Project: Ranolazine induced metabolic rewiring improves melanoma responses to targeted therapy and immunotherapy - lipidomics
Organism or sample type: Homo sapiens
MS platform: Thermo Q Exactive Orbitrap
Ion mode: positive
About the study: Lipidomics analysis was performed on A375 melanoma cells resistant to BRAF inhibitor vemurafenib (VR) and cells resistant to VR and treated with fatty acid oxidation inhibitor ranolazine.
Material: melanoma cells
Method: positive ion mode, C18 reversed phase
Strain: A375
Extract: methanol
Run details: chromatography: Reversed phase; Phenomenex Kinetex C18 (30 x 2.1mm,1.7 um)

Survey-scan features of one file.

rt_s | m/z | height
32 | 233.149 | 2.7e4
32 | 307.866 | 2.2e4
32 | 329.195 | 2.0e4
33 | 277.216 | 2.4e4
34 | 313.238 | 9.0e4
34 | 1054.353 | 5.5e4
34 | 188.176 | 4.8e4
34 | 132.143 | 1.8e4
35 | 473.265 | 3.0e4
35 | 484.976 | 2.0e4
37 | 502.826 | 2.9e4
38 | 249.908 | 3.0e4
38 | 463.176 | 2.2e4
38 | 129.111 | 2.0e4
39 | 521.229 | 2.4e5
39 | 480.202 | 4.7e4
41 | 512.063 | 9.8e4
41 | 528.037 | 3.2e4
41 | 494.073 | 3.1e4
41 | 139.988 | 2.2e4
41 | 383.062 | 2.1e4
41 | 489.827 | 2.1e4
41 | 192.074 | 2.0e4
41 | 142.035 | 1.7e4
41 | 150.128 | 1.3e4
42 | 181.029 | 1.6e5
42 | 277.176 | 1.4e5
42 | 318.301 | 7.9e4
42 | 274.274 | 7.0e4
42 | 369.867 | 4.2e4
42 | 347.885 | 2.4e4
42 | 554.177 | 1.8e4
42 | 199.039 | 1.8e4
42 | 238.015 | 1.5e4
42 | 242.139 | 1.3e4
43 | 398.841 | 2.1e4
43 | 628.195 | 1.3e4
43 | 167.049 | 1.2e4
45 | 245.139 | 1.3e4
46 | 584.323 | 1.7e4
46 | 161.066 | 1.4e4
47 | 642.376 | 5.6e4
47 | 145.097 | 2.8e4
47 | 224.063 | 2.4e4
47 | 278.180 | 1.7e4
47 | 225.061 | 1.6e4
47 | 216.160 | 1.5e4
48 | 223.064 | 1.6e5
48 | 176.140 | 3.2e4
48 | 225.043 | 2.6e4
48 | 132.143 | 1.7e4
48 | 272.186 | 1.6e4
48 | 256.236 | 1.3e4
48 | 210.101 | 1.3e4
50 | 158.013 | 3.7e4
50 | 504.096 | 2.0e4
50 | 700.256 | 1.7e4
50 | 229.108 | 1.7e4
50 | 193.159 | 1.4e4
51 | 329.269 | 4.7e4
51 | 1032.371 | 2.9e4
51 | 369.263 | 1.7e4
52 | 221.118 | 6.9e4
52 | 367.247 | 2.6e4
52 | 356.077 | 2.3e4
54 | 327.254 | 1.3e5
54 | 140.002 | 1.2e5
54 | 294.207 | 6.5e4
54 | 203.107 | 2.1e4
54 | 358.222 | 1.6e4
54 | 172.097 | 1.5e4
54 | 242.139 | 1.5e4
54 | 283.176 | 1.4e4
54 | 225.222 | 1.2e4
55 | 199.002 | 4.7e4
55 | 202.093 | 1.7e4
56 | 304.300 | 4.8e4
56 | 361.274 | 4.2e4
56 | 345.264 | 1.8e4
56 | 296.186 | 1.6e4
56 | 281.212 | 1.5e4
58 | 215.128 | 2.5e4
58 | 144.102 | 2.0e4
58 | 310.202 | 1.5e4
58 | 342.228 | 1.3e4
59 | 447.181 | 3.4e5
59 | 464.208 | 1.7e5
59 | 341.139 | 8.1e4
59 | 534.286 | 7.3e4
59 | 492.239 | 3.0e4
59 | 230.176 | 2.7e4
59 | 235.097 | 2.4e4
59 | 357.191 | 1.4e4
60 | 165.051 | 8.9e4
60 | 704.516 | 4.5e4
60 | 748.543 | 2.9e4
60 | 288.290 | 2.4e4
60 | 200.997 | 2.1e4
60 | 402.285 | 1.6e4
61 | 199.999 | 3.6e4
